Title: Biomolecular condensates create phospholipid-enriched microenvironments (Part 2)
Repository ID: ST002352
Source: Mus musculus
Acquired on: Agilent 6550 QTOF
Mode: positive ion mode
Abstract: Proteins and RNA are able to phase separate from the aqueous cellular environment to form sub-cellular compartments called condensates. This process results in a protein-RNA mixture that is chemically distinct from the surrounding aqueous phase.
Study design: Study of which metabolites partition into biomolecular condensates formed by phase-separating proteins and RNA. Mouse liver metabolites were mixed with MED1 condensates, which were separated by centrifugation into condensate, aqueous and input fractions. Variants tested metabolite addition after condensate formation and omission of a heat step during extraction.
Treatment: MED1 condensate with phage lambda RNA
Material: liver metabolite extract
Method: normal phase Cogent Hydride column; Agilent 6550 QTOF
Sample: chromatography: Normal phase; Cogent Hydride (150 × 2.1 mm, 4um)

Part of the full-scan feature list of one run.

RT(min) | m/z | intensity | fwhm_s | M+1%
0.14 | 111.1 | 2.2e3 | 4 | -
0.14 | 100.1 | 7.7e2 | 11 | -
0.14 | 556.5 | 6.4e2 | 7 | -
0.16 | 481.5 | 7.6e2 | 5 | -
0.16 | 349.3 | 7.1e2 | 15 | -
0.16 | 352.3 | 5.6e2 | 8 | -
0.17 | 426.4 | 3.2e3 | 26 | -
0.17 | 271.2 | 1.8e3 | 5 | -
0.17 | 236.2 | 1.2e3 | 7 | -
0.17 | 419.3 | 8.9e2 | 10 | -
0.17 | 234.2 | 8.9e2 | 9 | -
0.17 | 565.5 | 5.9e2 | 8 | -
0.19 | 300.2 | 3.4e3 | 20 | -
0.19 | 223.2 | 3.0e3 | 10 | -
0.19 | 242.2 | 1.6e3 | 10 | -
0.19 | 514.4 | 8.5e2 | 25 | -
0.19 | 282.2 | 8.2e2 | 10 | -
0.19 | 307.2 | 8.1e2 | 21 | -
0.19 | 292.2 | 7.7e2 | 15 | -
0.21 | 185.2 | 5.9e3 | 9 | -
0.21 | 125.1 | 2.3e3 | 11 | -
0.21 | 111.1 | 2.2e3 | 8 | -
0.21 | 167.1 | 1.8e3 | 7 | -
0.21 | 439.4 | 1.0e3 | 15 | -
0.21 | 363.3 | 9.6e2 | 7 | -
0.23 | 391.3 | 3.0e3 | 14 | -
0.23 | 228.2 | 2.1e3 | 4 | -
0.23 | 471.4 | 9.1e2 | 15 | -
0.23 | 326.3 | 8.6e2 | 7 | -
0.23 | 203.2 | 8.2e2 | 10 | -
0.23 | 389.3 | 5.9e2 | 13 | -
0.24 | 211.2 | 2.6e3 | 18 | -
0.24 | 337.3 | 1.5e3 | 11 | -
0.24 | 301.3 | 1.2e3 | 8 | -
0.24 | 226.2 | 8.1e2 | 16 | -
0.24 | 252.2 | 6.4e2 | 8 | -
0.26 | 314.3 | 4.7e3 | 11 | 19
0.26 | 409.4 | 2.0e3 | 13 | -
0.26 | 93.1 | 1.1e3 | 16 | -
0.26 | 304.2 | 1.1e3 | 24 | -
0.26 | 525.5 | 6.9e2 | 7 | -
0.28 | 297.3 | 4.7e3 | 15 | 29
0.28 | 153.1 | 1.8e3 | 7 | -
0.28 | 442.4 | 1.6e3 | 14 | -
0.28 | 374.3 | 8.7e2 | 9 | -
0.28 | 435.4 | 8.3e2 | 13 | -
0.28 | 198.1 | 8.2e2 | 8 | -
0.28 | 319.2 | 7.4e2 | 22 | -
0.29 | 554.5 | 8.9e2 | 18 | -
0.29 | 552.6 | 7.6e2 | 5 | -
0.29 | 289.2 | 6.9e2 | 6 | -
0.31 | 95.1 | 4.3e3 | 18 | -
0.31 | 264.2 | 1.7e3 | 8 | -
0.31 | 326.3 | 1.7e3 | 9 | -
0.31 | 257.2 | 1.6e3 | 10 | -
0.31 | 136.1 | 1.2e3 | 14 | -
0.31 | 334.3 | 9.2e2 | 17 | -
0.31 | 119.1 | 8.8e2 | 7 | -
0.31 | 511.5 | 8.3e2 | 10 | -
0.31 | 362.3 | 6.9e2 | 5 | -
0.32 | 269.2 | 5.9e3 | 16 | -
0.32 | 242.2 | 1.3e3 | 4 | -
0.32 | 228.2 | 1.2e3 | 5 | -
0.32 | 399.3 | 1.2e3 | 27 | -
0.32 | 396.4 | 1.2e3 | 27 | -
0.32 | 346.3 | 1.1e3 | 21 | -
0.32 | 483.4 | 7.8e2 | 14 | -
0.32 | 594.6 | 7.7e2 | 15 | -
0.32 | 580.5 | 7.6e2 | 16 | -
0.32 | 404.3 | 7.4e2 | 8 | -
0.32 | 345.3 | 6.6e2 | 4 | -
0.32 | 394.4 | 5.9e2 | 7 | -
0.34 | 113.1 | 8.5e2 | 8 | -
0.34 | 172.1 | 8.3e2 | 6 | -
0.36 | 270.2 | 2.0e3 | 19 | -
0.36 | 526.5 | 1.2e3 | 13 | -
0.36 | 163.1 | 1.2e3 | 11 | -
0.36 | 192.1 | 1.1e3 | 10 | -
0.36 | 248.2 | 8.3e2 | 9 | -
0.36 | 421.4 | 7.8e2 | 8 | -
0.36 | 556.5 | 6.4e2 | 9 | -
0.37 | 371.3 | 4.1e3 | 13 | -
0.37 | 223.2 | 2.3e3 | 17 | -
0.37 | 206.2 | 1.2e3 | 13 | -
0.37 | 97.1 | 1.1e3 | 16 | -
0.37 | 254.2 | 9.4e2 | 11 | -
0.37 | 379.4 | 8.3e2 | 12 | -
0.37 | 415.3 | 7.7e2 | 9 | -
0.37 | 539.5 | 7.3e2 | 11 | -
0.39 | 269.2 | 6.3e3 | 7 | -
0.39 | 155.1 | 4.1e3 | 13 | -
0.39 | 216.2 | 2.7e3 | 4 | -
0.39 | 495.5 | 1.3e3 | 13 | -
0.39 | 419.3 | 1.0e3 | 16 | -
0.39 | 486.4 | 8.7e2 | 20 | -
0.39 | 421.4 | 8.7e2 | 10 | -
0.39 | 275.2 | 8.3e2 | 9 | -
0.39 | 324.3 | 7.6e2 | 11 | -
0.41 | 157.1 | 2.8e3 | 18 | -
0.41 | 237.2 | 2.1e3 | 20 | -
0.41 | 183.2 | 1.3e3 | 12 | -
0.41 | 287.2 | 1.2e3 | 11 | -
0.41 | 402.3 | 1.1e3 | 9 | -
0.41 | 368.4 | 1.0e3 | 10 | -
0.41 | 170.1 | 9.2e2 | 18 | -
0.41 | 291.2 | 8.1e2 | 23 | -
0.41 | 195.2 | 7.6e2 | 12 | -
0.42 | 167.1 | 2.0e3 | 8 | -
0.42 | 413.4 | 1.3e3 | 14 | -
0.42 | 247.2 | 8.0e2 | 7 | -
0.42 | 470.5 | 8.0e2 | 5 | -
0.42 | 306.2 | 7.6e2 | 8 | -
0.42 | 161.1 | 7.6e2 | 8 | -
0.44 | 158.2 | 4.1e3 | 4 | -
0.44 | 361.3 | 8.5e2 | 17 | -
0.44 | 172.1 | 8.0e2 | 10 | -
0.44 | 193.2 | 7.5e2 | 11 | -
0.44 | 445.3 | 7.4e2 | 20 | -
0.46 | 141.1 | 1.4e3 | 7 | -
0.46 | 469.4 | 9.4e2 | 16 | -
0.46 | 366.4 | 9.0e2 | 10 | -
0.46 | 528.5 | 7.6e2 | 8 | -
0.46 | 221.2 | 7.5e2 | 9 | -
0.47 | 211.2 | 2.7e3 | 6 | -
0.47 | 409.4 | 1.7e3 | 20 | -
0.47 | 481.4 | 1.1e3 | 16 | -
0.47 | 152.1 | 1.1e3 | 19 | -
0.47 | 253.3 | 1.1e3 | 11 | -
0.47 | 427.4 | 1.1e3 | 7 | -
0.47 | 507.5 | 1.0e3 | 12 | -
0.47 | 163.1 | 8.9e2 | 6 | -
0.47 | 442.4 | 8.9e2 | 10 | -
0.47 | 278.2 | 7.9e2 | 7 | -
0.47 | 234.2 | 7.5e2 | 5 | -
0.47 | 523.5 | 7.4e2 | 13 | -
0.47 | 267.3 | 7.0e2 | 10 | -
0.49 | 181.1 | 2.6e3 | 6 | -
0.49 | 357.3 | 1.6e3 | 23 | -
0.49 | 374.3 | 1.4e3 | 27 | -
0.49 | 196.1 | 8.6e2 | 17 | -
0.49 | 511.4 | 7.6e2 | 18 | -
0.51 | 158.2 | 5.5e3 | 5 | -
0.51 | 400.4 | 1.9e3 | 11 | -
0.52 | 428.4 | 1.0e3 | 20 | -
0.59 | 127.1 | 3.4e4 | 7 | -
0.59 | 118.1 | 3.2e4 | 20 | -
0.59 | 675.1 | 2.7e4 | 5 | 51
0.59 | 419.3 | 2.1e4 | 44 | -
0.59 | 399.3 | 2.0e4 | 21 | -
0.59 | 136.1 | 1.9e4 | 18 | -
0.59 | 413.3 | 1.5e4 | 6 | -
0.60 | 344.0 | 3.5e4 | 9 | -
0.60 | 633.1 | 3.3e4 | 5 | -
0.60 | 377.1 | 2.7e4 | 9 | -
0.60 | 177.1 | 2.7e4 | 18 | -
0.60 | 414.4 | 2.6e4 | 18 | -
0.60 | 316.2 | 2.6e4 | 5 | -
0.60 | 465.1 | 2.5e4 | 5 | -
0.60 | 385.3 | 2.4e4 | 36 | -
0.60 | 302.0 | 2.3e4 | 11 | -
0.60 | 634.1 | 2.2e4 | 16 | -
0.60 | 249.1 | 2.2e4 | 22 | -
0.60 | 217.1 | 2.2e4 | 18 | -
0.60 | 428.4 | 2.1e4 | 8 | -
0.60 | 700.0 | 1.8e4 | 9 | -
0.60 | 191.1 | 1.8e4 | 19 | -
0.60 | 426.4 | 1.8e4 | 10 | -
0.60 | 147.1 | 1.7e4 | 12 | -
0.60 | 406.0 | 1.7e4 | 12 | -
0.60 | 427.4 | 1.5e4 | 9 | -
0.60 | 279.2 | 1.4e4 | 38 | -
0.60 | 155.1 | 1.3e4 | 3 | -
0.60 | 983.1 | 1.3e4 | 16 | -
0.60 | 304.2 | 1.3e4 | 4 | -
0.60 | 224.1 | 1.3e4 | 16 | -
0.60 | 288.0 | 1.3e4 | 15 | -
0.60 | 323.2 | 1.2e4 | 11 | -
0.60 | 143.1 | 1.2e4 | 24 | -
0.60 | 205.1 | 1.1e4 | 13 | -
0.60 | 325.1 | 1.1e4 | 4 | -
0.60 | 454.4 | 1.0e4 | 8 | -
0.60 | 401.3 | 1.0e4 | 10 | -
0.62 | 181.1 | 3.2e4 | 5 | -
0.62 | 342.3 | 3.1e4 | 6 | -
0.62 | 332.2 | 2.7e4 | 6 | -
0.62 | 647.1 | 2.0e4 | 18 | -
0.62 | 137.1 | 1.7e4 | 8 | -
0.62 | 265.2 | 1.6e4 | 7 | -
0.62 | 444.3 | 1.6e4 | 23 | -
0.62 | 207.1 | 1.3e4 | 20 | -
0.62 | 167.1 | 1.2e4 | 15 | -
0.62 | 283.2 | 1.2e4 | 43 | -
0.62 | 231.1 | 1.2e4 | 10 | -
0.62 | 297.2 | 1.1e4 | 14 | -
0.62 | 259.1 | 1.1e4 | 13 | -
0.62 | 356.3 | 9.5e3 | 13 | -
0.62 | 387.3 | 8.4e3 | 8 | -
0.62 | 161.1 | 7.8e3 | 8 | -
0.64 | 239.1 | 3.1e4 | 6 | -
0.64 | 388.3 | 2.9e4 | 6 | -
